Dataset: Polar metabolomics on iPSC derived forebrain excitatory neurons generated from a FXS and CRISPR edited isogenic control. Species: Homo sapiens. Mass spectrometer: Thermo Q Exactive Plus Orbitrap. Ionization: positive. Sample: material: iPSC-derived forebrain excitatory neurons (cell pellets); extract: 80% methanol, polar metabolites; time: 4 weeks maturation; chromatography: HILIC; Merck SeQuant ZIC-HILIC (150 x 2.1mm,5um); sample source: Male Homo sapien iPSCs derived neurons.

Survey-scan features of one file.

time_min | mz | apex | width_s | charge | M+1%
1.77 | 146.060 | 3.3e4 | 15 | - | -
1.80 | 199.217 | 9.2e4 | 17 | - | -
1.80 | 211.180 | 7.0e4 | 23 | - | -
1.80 | 182.190 | 6.8e4 | 36 | - | -
1.82 | 212.106 | 6.0e4 | 7 | - | -
1.85 | 487.297 | 2.9e5 | 9 | 1 | 42
1.85 | 887.563 | 2.4e5 | 9 | 1 | 86
1.85 | 577.519 | 2.1e5 | 7 | - | -
1.85 | 222.116 | 1.6e5 | 16 | - | -
1.85 | 862.558 | 1.4e5 | 7 | - | -
1.85 | 890.589 | 1.2e5 | 7 | - | -
1.85 | 810.528 | 1.1e5 | 7 | - | -
1.85 | 836.544 | 9.9e4 | 7 | - | -
1.85 | 339.289 | 8.8e4 | 10 | - | -
1.85 | 866.590 | 8.4e4 | 7 | - | -
1.85 | 212.084 | 7.9e4 | 33 | - | -
1.85 | 361.273 | 7.2e4 | 7 | - | -
1.85 | 222.149 | 4.9e4 | 74 | - | -
1.87 | 736.543 | 3.2e5 | 6 | 1 | 50
1.87 | 788.545 | 3.2e5 | 10 | 1 | 39
1.87 | 762.529 | 3.0e5 | 9 | 1 | 40
1.87 | 625.519 | 2.8e5 | 9 | 1 | 45
1.87 | 735.524 | 1.9e5 | 6 | - | -
1.87 | 902.575 | 1.5e5 | 7 | - | -
1.87 | 662.572 | 1.1e5 | 6 | - | -
1.87 | 818.569 | 1.0e5 | 7 | - | -
1.87 | 655.566 | 9.9e4 | 7 | - | -
1.87 | 721.507 | 9.6e4 | 6 | - | -
1.87 | 786.529 | 8.4e4 | 6 | - | -
1.87 | 653.551 | 8.0e4 | 6 | - | -
1.89 | 794.569 | 4.6e5 | 11 | 1 | 53
1.89 | 219.174 | 4.3e5 | 10 | - | -
1.89 | 778.574 | 3.4e5 | 10 | 1 | 50
1.89 | 269.226 | 3.4e5 | 17 | - | -
1.89 | 545.457 | 3.0e5 | 9 | 1 | 49
1.89 | 73.717 | 2.9e5 | 7 | - | -
1.89 | 566.551 | 2.8e5 | 9 | 1 | 54
1.89 | 780.589 | 2.7e5 | 10 | 1 | 52
1.89 | 430.380 | 2.4e5 | 9 | 1 | 37
1.89 | 81.617 | 2.1e5 | 21 | - | -
1.89 | 81.394 | 2.1e5 | 9 | - | -
1.89 | 537.536 | 1.9e5 | 7 | - | -
1.89 | 531.441 | 1.7e5 | 7 | - | -
1.89 | 742.537 | 1.6e5 | 13 | - | -
1.89 | 564.535 | 1.3e5 | 6 | - | -
1.89 | 73.828 | 1.2e5 | 6 | - | -
1.89 | 549.451 | 1.2e5 | 9 | - | -
1.89 | 532.441 | 1.2e5 | 7 | - | -
1.89 | 599.503 | 1.1e5 | 7 | - | -
1.89 | 85.394 | 1.1e5 | 6 | - | -
1.89 | 75.609 | 9.8e4 | 6 | - | -
1.89 | 493.389 | 9.7e4 | 7 | - | -
1.89 | 73.716 | 5.8e4 | 6 | - | -
1.92 | 834.600 | 4.4e5 | 11 | 1 | 47
1.92 | 744.553 | 3.9e5 | 17 | 1 | 48
1.92 | 740.522 | 2.7e5 | 11 | 1 | 50
1.92 | 429.373 | 1.9e5 | 9 | - | -
1.92 | 716.522 | 1.9e5 | 11 | 1 | 51
1.92 | 860.615 | 1.5e5 | 7 | - | -
1.92 | 654.332 | 1.2e5 | 6 | - | -
1.92 | 628.195 | 1.1e5 | 7 | - | -
1.92 | 702.214 | 1.1e5 | 6 | 3 | 133
1.92 | 862.630 | 9.8e4 | 6 | - | -
1.94 | 806.569 | 4.5e5 | 13 | 1 | 49
1.94 | 718.538 | 4.0e5 | 17 | 1 | 46
1.94 | 84.620 | 4.0e5 | 14 | - | -
1.94 | 84.285 | 3.5e5 | 13 | - | -
1.94 | 747.572 | 2.7e5 | 23 | - | -
1.94 | 87.400 | 2.5e5 | 16 | - | -
1.94 | 742.574 | 2.1e5 | 18 | - | -
1.94 | 86.952 | 2.1e5 | 13 | - | -
1.94 | 90.066 | 2.1e5 | 16 | - | -
1.94 | 774.599 | 2.0e5 | 19 | - | -
1.94 | 466.175 | 2.0e5 | 10 | - | -
1.94 | 794.605 | 1.7e5 | 11 | - | -
1.94 | 766.574 | 1.6e5 | 13 | - | -
1.94 | 419.315 | 1.5e5 | 7 | - | -
1.94 | 87.176 | 1.3e5 | 11 | - | -
1.94 | 89.842 | 1.3e5 | 9 | - | -
1.94 | 256.850 | 1.1e5 | 9 | - | -
1.94 | 447.347 | 1.1e5 | 9 | - | -
1.94 | 87.511 | 1.1e5 | 7 | - | -
1.94 | 90.178 | 1.0e5 | 7 | - | -
1.94 | 87.063 | 9.1e4 | 6 | - | -
1.94 | 84.284 | 7.7e4 | 7 | - | -
1.96 | 772.584 | 3.0e5 | 17 | 1 | 47
1.96 | 430.244 | 2.8e5 | 13 | - | -
1.96 | 84.508 | 2.2e5 | 11 | - | -
1.96 | 832.584 | 2.1e5 | 11 | 1 | 61
1.96 | 81.506 | 1.9e5 | 14 | - | -
1.96 | 718.573 | 1.3e5 | 9 | - | -
1.96 | 226.180 | 9.6e4 | 10 | - | -
1.96 | 192.175 | 8.5e4 | 11 | - | -
1.96 | 270.229 | 7.3e4 | 9 | - | -
1.99 | 81.394 | 4.6e5 | 11 | - | -
1.99 | 369.351 | 4.6e5 | 21 | 1 | 25
1.99 | 81.618 | 4.5e5 | 14 | - | -
1.99 | 746.605 | 3.8e5 | 14 | 1 | 52
1.99 | 383.279 | 3.3e5 | 10 | - | -
1.99 | 293.191 | 3.0e5 | 9 | - | -
1.99 | 532.385 | 2.3e5 | 11 | - | -
1.99 | 396.332 | 1.9e5 | 11 | - | -
1.99 | 78.504 | 1.8e5 | 13 | - | -
1.99 | 279.232 | 1.6e5 | 13 | - | -
1.99 | 452.249 | 1.4e5 | 9 | - | -
1.99 | 768.588 | 1.2e5 | 7 | - | -
1.99 | 341.174 | 1.2e5 | 9 | - | -
1.99 | 728.558 | 1.2e5 | 14 | - | -
1.99 | 81.171 | 1.1e5 | 7 | - | -
1.99 | 427.305 | 1.1e5 | 7 | - | -
1.99 | 448.328 | 1.0e5 | 10 | - | -
1.99 | 428.337 | 9.2e4 | 6 | - | -
1.99 | 325.237 | 9.1e4 | 7 | - | -
2.01 | 728.522 | 4.3e5 | 11 | 1 | 44
2.01 | 336.228 | 3.9e5 | 10 | - | -
2.01 | 291.253 | 3.0e5 | 9 | - | -
2.01 | 295.227 | 2.8e5 | 11 | - | -
2.01 | 362.217 | 2.7e5 | 17 | - | -
2.01 | 720.553 | 2.4e5 | 17 | 1 | 39
2.01 | 416.228 | 2.4e5 | 11 | - | -
2.01 | 335.279 | 2.3e5 | 7 | - | -
2.01 | 413.176 | 2.3e5 | 6 | - | -
2.01 | 678.507 | 2.3e5 | 14 | - | -
2.01 | 744.589 | 2.1e5 | 13 | - | -
2.01 | 309.206 | 2.0e5 | 16 | - | -
2.01 | 81.730 | 2.0e5 | 17 | - | -
2.01 | 460.269 | 2.0e5 | 16 | - | -
2.01 | 352.306 | 1.9e5 | 9 | - | -
2.01 | 840.642 | 1.9e5 | 10 | - | -
2.01 | 359.164 | 1.8e5 | 7 | - | -
2.01 | 702.506 | 1.6e5 | 7 | - | -
2.01 | 251.200 | 1.5e5 | 10 | - | -
2.01 | 386.196 | 1.5e5 | 7 | - | -
2.01 | 344.243 | 1.5e5 | 10 | - | -
2.01 | 149.133 | 1.4e5 | 20 | - | -
2.01 | 352.321 | 1.4e5 | 10 | - | -
2.01 | 357.169 | 1.4e5 | 9 | - | -
2.01 | 399.250 | 1.3e5 | 10 | - | -
2.01 | 414.214 | 1.3e5 | 9 | - | -
2.01 | 440.358 | 1.3e5 | 7 | - | -
2.01 | 339.253 | 1.2e5 | 7 | - | -
2.01 | 175.112 | 1.2e5 | 13 | - | -
2.01 | 431.178 | 1.0e5 | 10 | - | -
2.01 | 265.216 | 1.0e5 | 11 | - | -
2.01 | 87.624 | 9.5e4 | 14 | - | -
2.04 | 400.233 | 4.2e5 | 11 | - | -
2.04 | 123.117 | 4.2e5 | 18 | - | -
2.04 | 249.112 | 4.1e5 | 11 | - | -
2.04 | 415.211 | 4.0e5 | 10 | - | -
2.04 | 147.065 | 3.3e5 | 11 | - | -
2.04 | 99.044 | 3.1e5 | 23 | - | -
2.04 | 311.185 | 3.1e5 | 11 | - | -
2.04 | 364.233 | 2.8e5 | 7 | - | -
2.04 | 132.081 | 2.5e5 | 16 | - | -
2.04 | 297.242 | 2.5e5 | 11 | - | -
2.04 | 448.232 | 2.5e5 | 9 | - | -
2.04 | 93.070 | 2.4e5 | 16 | - | -
2.04 | 129.055 | 2.4e5 | 18 | - | -
2.04 | 107.086 | 2.4e5 | 24 | - | -
2.04 | 392.228 | 2.4e5 | 13 | - | -
2.04 | 360.237 | 2.3e5 | 14 | - | -
2.04 | 325.201 | 2.2e5 | 11 | - | -
2.04 | 386.254 | 2.1e5 | 9 | - | -
2.04 | 209.154 | 2.0e5 | 20 | - | -
2.04 | 81.070 | 1.8e5 | 26 | - | -
2.04 | 237.185 | 1.7e5 | 9 | - | -
2.04 | 430.203 | 1.7e5 | 7 | - | -
2.04 | 308.279 | 1.7e5 | 9 | - | -
2.04 | 388.269 | 1.6e5 | 6 | - | -
2.04 | 95.050 | 1.4e5 | 17 | - | -
2.04 | 390.248 | 1.4e5 | 9 | - | -
2.04 | 209.117 | 1.4e5 | 9 | - | -
2.04 | 83.050 | 1.4e5 | 9 | - | -
2.04 | 311.221 | 1.3e5 | 10 | - | -
2.04 | 416.264 | 1.3e5 | 6 | - | -
2.04 | 430.280 | 1.3e5 | 10 | - | -
2.04 | 775.604 | 1.2e5 | 13 | - | -
2.04 | 546.524 | 1.2e5 | 16 | - | -
2.04 | 165.127 | 1.0e5 | 23 | - | -
2.04 | 239.200 | 1.0e5 | 6 | - | -
2.06 | 318.191 | 4.7e5 | 9 | - | -
2.06 | 209.060 | 4.0e5 | 11 | - | -
2.06 | 137.096 | 3.8e5 | 23 | - | -
2.06 | 253.180 | 3.0e5 | 9 | - | -
2.06 | 358.222 | 3.0e5 | 7 | - | -
2.06 | 302.196 | 2.8e5 | 13 | - | -
2.06 | 346.222 | 2.6e5 | 7 | - | -
2.06 | 309.148 | 2.5e5 | 13 | - | -
2.06 | 221.117 | 2.2e5 | 17 | - | -
2.06 | 239.164 | 2.1e5 | 16 | - | -
2.06 | 135.117 | 1.8e5 | 6 | - | -
2.06 | 111.044 | 1.8e5 | 9 | - | -
2.06 | 265.180 | 1.8e5 | 13 | - | -
2.06 | 241.143 | 1.6e5 | 20 | - | -
2.06 | 85.065 | 1.6e5 | 20 | - | -
2.06 | 474.249 | 1.6e5 | 10 | - | -
2.06 | 313.237 | 1.6e5 | 10 | - | -
2.06 | 748.582 | 1.6e5 | 17 | - | -
2.06 | 133.101 | 1.6e5 | 24 | - | -
2.06 | 304.175 | 1.5e5 | 23 | - | -
2.06 | 729.591 | 1.5e5 | 6 | - | -
2.06 | 169.122 | 1.5e5 | 18 | - | -
2.06 | 193.159 | 1.4e5 | 23 | - | -
2.06 | 157.086 | 1.4e5 | 20 | - | -
2.06 | 163.075 | 1.4e5 | 11 | - | -
2.06 | 383.331 | 1.3e5 | 13 | - | -
2.06 | 444.259 | 1.3e5 | 10 | - | -
2.06 | 255.195 | 1.2e5 | 6 | - | -
2.06 | 293.211 | 1.2e5 | 11 | - | -
2.06 | 281.211 | 1.2e5 | 11 | - | -
2.06 | 374.217 | 1.2e5 | 9 | - | -
2.08 | 532.340 | 4.4e5 | 10 | - | -
2.08 | 125.096 | 3.6e5 | 16 | - | -
2.08 | 385.164 | 3.6e5 | 11 | - | -
2.08 | 139.112 | 3.3e5 | 21 | - | -
2.08 | 856.317 | 2.8e5 | 6 | - | -
2.08 | 269.174 | 2.6e5 | 13 | - | -
2.08 | 425.135 | 2.6e5 | 7 | - | -
2.08 | 177.091 | 2.6e5 | 18 | - | -
2.08 | 380.227 | 2.3e5 | 10 | - | -
2.08 | 258.170 | 2.2e5 | 9 | - | -
2.08 | 689.558 | 2.1e5 | 16 | - | -
2.08 | 153.091 | 2.1e5 | 23 | - | -
2.08 | 237.148 | 2.0e5 | 23 | - | -
2.08 | 251.164 | 2.0e5 | 16 | - | -
2.08 | 549.543 | 1.9e5 | 27 | - | -
2.08 | 135.080 | 1.8e5 | 21 | - | -
2.08 | 285.170 | 1.7e5 | 18 | - | -
2.08 | 235.133 | 1.5e5 | 21 | - | -
2.08 | 190.159 | 1.5e5 | 33 | - | -
2.08 | 183.138 | 1.4e5 | 23 | - | -
2.08 | 506.493 | 1.3e5 | 13 | - | -
2.08 | 149.096 | 1.3e5 | 9 | - | -
2.08 | 181.086 | 1.2e5 | 7 | - | -
2.08 | 161.132 | 1.2e5 | 18 | - | -
2.08 | 350.217 | 1.1e5 | 20 | - | -
2.08 | 129.091 | 9.8e4 | 23 | - | -
2.11 | 117.535 | 4.3e5 | 11 | - | -
2.11 | 140.011 | 3.5e5 | 10 | - | -
2.11 | 272.186 | 3.3e5 | 13 | - | -
2.11 | 99.081 | 2.9e5 | 18 | - | -
2.11 | 332.206 | 2.8e5 | 16 | - | -
2.11 | 271.154 | 2.8e5 | 17 | - | -
2.11 | 344.185 | 2.5e5 | 13 | - | -
2.11 | 518.493 | 2.2e5 | 11 | - | -
2.11 | 504.309 | 2.2e5 | 10 | - | -
2.11 | 717.590 | 2.0e5 | 9 | - | -
2.11 | 147.080 | 1.7e5 | 23 | - | -
2.11 | 78.175 | 1.5e5 | 7 | - | -
2.11 | 271.190 | 1.2e5 | 7 | - | -
2.13 | 327.159 | 4.4e5 | 13 | - | -
2.13 | 195.138 | 4.1e5 | 17 | - | -
2.13 | 119.035 | 3.7e5 | 7 | - | -
2.13 | 701.559 | 3.6e5 | 13 | - | -
2.13 | 528.308 | 3.6e5 | 11 | - | -
2.13 | 137.059 | 3.0e5 | 10 | - | -
2.13 | 193.122 | 2.9e5 | 17 | - | -
2.13 | 675.543 | 2.6e5 | 13 | - | -
2.13 | 139.075 | 2.6e5 | 26 | - | -
2.13 | 127.075 | 2.3e5 | 16 | - | -
2.13 | 244.154 | 2.3e5 | 10 | - | -
2.13 | 125.000 | 2.2e5 | 20 | - | -
2.13 | 207.138 | 2.1e5 | 24 | - | -
2.13 | 235.169 | 2.0e5 | 17 | - | -
2.13 | 334.222 | 1.7e5 | 16 | - | -
2.13 | 71.049 | 1.7e5 | 9 | - | -
2.13 | 117.055 | 1.5e5 | 10 | - | -
2.13 | 229.143 | 1.3e5 | 21 | - | -
2.15 | 961.261 | 3.8e5 | 13 | 1 | 76
2.15 | 71.051 | 3.3e5 | 10 | - | -
2.15 | 119.086 | 3.1e5 | 17 | - | -
2.15 | 71.048 | 2.9e5 | 9 | - | -
2.15 | 167.107 | 2.3e5 | 14 | - | -
2.15 | 419.169 | 2.2e5 | 11 | - | -
2.15 | 151.112 | 1.9e5 | 21 | - | -
2.15 | 257.057 | 1.9e5 | 9 | - | -
2.15 | 239.128 | 1.8e5 | 17 | - | -
2.15 | 117.102 | 1.7e5 | 17 | - | -
2.15 | 185.117 | 1.6e5 | 19 | - | -
2.15 | 262.165 | 1.5e5 | 17 | - | -
2.18 | 548.540 | 4.5e5 | 33 | - | -
2.18 | 211.133 | 3.7e5 | 17 | - | -
2.18 | 235.154 | 3.2e5 | 7 | - | -
2.18 | 544.340 | 2.7e5 | 10 | - | -
2.18 | 813.684 | 2.3e5 | 16 | - | -
2.18 | 251.128 | 2.3e5 | 23 | - | -
2.18 | 253.143 | 2.1e5 | 20 | - | -
2.18 | 221.154 | 1.8e5 | 14 | - | -
2.18 | 175.148 | 1.7e5 | 10 | - | -
2.18 | 195.102 | 1.5e5 | 21 | - | -
2.18 | 315.180 | 1.5e5 | 11 | - | -
2.18 | 300.217 | 1.1e5 | 10 | - | -
2.20 | 141.091 | 3.0e5 | 24 | - | -
2.20 | 454.292 | 2.7e5 | 11 | - | -
2.20 | 229.199 | 1.7e5 | 20 | - | -
2.23 | 205.155 | 4.3e5 | 13 | - | -
2.23 | 522.356 | 4.2e5 | 13 | 1 | 34
2.23 | 161.128 | 4.2e5 | 14 | - | -
2.23 | 109.065 | 2.9e5 | 21 | - | -
2.23 | 218.154 | 2.7e5 | 11 | - | -
2.23 | 188.128 | 2.5e5 | 7 | - | -
2.23 | 100.076 | 2.5e5 | 16 | - | -
2.23 | 223.133 | 2.3e5 | 19 | - | -
2.23 | 260.149 | 2.3e5 | 7 | - | -
2.23 | 650.396 | 1.6e5 | 11 | 2 | 55
2.23 | 217.122 | 1.5e5 | 16 | - | -
2.23 | 171.102 | 1.5e5 | 30 | - | -
2.23 | 174.128 | 1.5e5 | 170 | - | -
2.23 | 225.112 | 1.5e5 | 9 | - | -
2.23 | 211.180 | 1.4e5 | 39 | - | -
2.23 | 135.117 | 1.3e5 | 11 | - | -
2.23 | 257.138 | 1.3e5 | 11 | - | -
2.23 | 213.148 | 1.2e5 | 18 | - | -
2.23 | 219.101 | 1.1e5 | 20 | - | -
2.25 | 524.371 | 4.5e5 | 13 | - | -
2.25 | 121.101 | 4.3e5 | 29 | - | -
2.25 | 408.187 | 4.2e5 | 10 | - | -
2.25 | 161.096 | 3.9e5 | 11 | - | -
2.25 | 227.128 | 3.6e5 | 23 | - | -
2.25 | 336.201 | 3.5e5 | 10 | - | -
2.25 | 290.159 | 3.0e5 | 6 | - | -
2.25 | 101.060 | 2.9e5 | 11 | - | -
2.25 | 144.102 | 2.7e5 | 17 | - | -
2.25 | 494.324 | 2.6e5 | 13 | - | -
2.25 | 181.122 | 2.5e5 | 23 | - | -
2.25 | 155.107 | 2.4e5 | 27 | - | -
2.25 | 131.070 | 1.9e5 | 20 | - | -
2.25 | 694.923 | 1.7e5 | 11 | - | -
2.25 | 306.191 | 1.7e5 | 6 | - | -
2.25 | 365.207 | 1.6e5 | 36 | - | -
2.25 | 192.102 | 1.5e5 | 11 | - | -
2.25 | 292.175 | 1.5e5 | 11 | - | -
2.25 | 205.122 | 1.5e5 | 9 | - | -
2.25 | 364.233 | 1.4e5 | 9 | - | -
2.25 | 716.434 | 1.4e5 | 13 | - | -
2.25 | 243.159 | 1.4e5 | 9 | - | -
2.25 | 314.217 | 1.4e5 | 6 | - | -
2.25 | 338.217 | 1.2e5 | 7 | - | -
2.25 | 197.154 | 1.2e5 | 21 | - | -
2.25 | 223.118 | 1.0e5 | 11 | - | -
2.25 | 324.201 | 1.0e5 | 7 | - | -
2.25 | 243.122 | 9.7e4 | 17 | - | -
2.27 | 169.086 | 4.6e5 | 17 | - | -
2.27 | 179.107 | 3.1e5 | 23 | - | -
2.27 | 220.133 | 3.0e5 | 16 | - | -
2.27 | 760.962 | 2.2e5 | 9 | - | -
2.27 | 738.447 | 1.7e5 | 13 | 2 | 58
2.27 | 584.356 | 1.6e5 | 6 | - | -
2.27 | 352.233 | 1.5e5 | 10 | - | -
2.27 | 125.060 | 1.4e5 | 14 | - | -
2.27 | 608.386 | 1.2e5 | 10 | - | -
2.27 | 87.045 | 9.9e4 | 9 | - | -
2.30 | 204.138 | 2.8e5 | 10 | - | -
2.30 | 159.117 | 2.4e5 | 16 | - | -
2.30 | 628.382 | 2.0e5 | 11 | 2 | 45
2.30 | 564.359 | 1.6e5 | 11 | - | -
2.30 | 371.326 | 1.2e5 | 9 | - | -
2.30 | 360.201 | 1.1e5 | 7 | - | -
2.30 | 272.258 | 1.1e5 | 7 | - | -
2.32 | 183.102 | 2.8e5 | 23 | - | -
2.32 | 672.408 | 1.8e5 | 10 | 2 | 78
2.32 | 383.217 | 1.5e5 | 23 | - | -
2.32 | 236.128 | 1.5e5 | 13 | - | -
2.32 | 694.421 | 1.4e5 | 12 | - | -
2.32 | 468.308 | 1.3e5 | 7 | - | -
2.32 | 562.343 | 1.2e5 | 9 | - | -
2.32 | 175.112 | 8.1e4 | 6 | - | -
2.32 | 211.169 | 6.7e4 | 10 | - | -
2.34 | 208.170 | 1.6e5 | 9 | - | -
2.34 | 266.172 | 1.3e5 | 7 | - | -
2.34 | 606.369 | 9.6e4 | 10 | - | -
2.34 | 191.139 | 9.2e4 | 7 | - | -
2.34 | 760.460 | 9.1e4 | 10 | - | -
2.34 | 238.199 | 7.7e4 | 29 | - | -
2.34 | 181.159 | 6.8e4 | 6 | - | -
2.37 | 87.100 | 4.4e5 | 76 | - | -
2.37 | 198.185 | 2.2e5 | 9 | - | -
2.37 | 180.175 | 2.0e5 | 10 | - | -
2.37 | 121.086 | 1.6e5 | 10 | - | -
2.37 | 291.120 | 1.4e5 | 14 | - | -
2.37 | 212.128 | 1.2e5 | 32 | - | -
2.37 | 502.498 | 1.0e5 | 14 | - | -
2.37 | 145.101 | 9.8e4 | 12 | - | -
2.37 | 206.154 | 6.9e4 | 65 | - | -
2.39 | 182.058 | 4.1e5 | 7 | - | -
2.39 | 434.181 | 2.6e5 | 7 | - | -
2.39 | 190.032 | 1.5e5 | 7 | - | -
2.39 | 240.232 | 1.5e5 | 9 | - | -
2.39 | 156.138 | 1.2e5 | 16 | - | -
2.39 | 371.227 | 1.1e5 | 6 | - | -
2.39 | 202.217 | 8.9e4 | 7 | - | -
2.42 | 216.196 | 4.0e5 | 10 | - | -
2.42 | 206.058 | 2.6e5 | 9 | - | -
2.42 | 462.212 | 1.7e5 | 7 | - | -
2.42 | 352.115 | 7.2e4 | 6 | - | -
2.42 | 255.122 | 7.0e4 | 17 | - | -
2.42 | 104.111 | 6.1e4 | 6 | - | -
2.44 | 182.139 | 3.3e5 | 6 | - | -
2.44 | 327.201 | 2.6e5 | 9 | - | -
2.44 | 221.170 | 2.0e5 | 13 | - | -
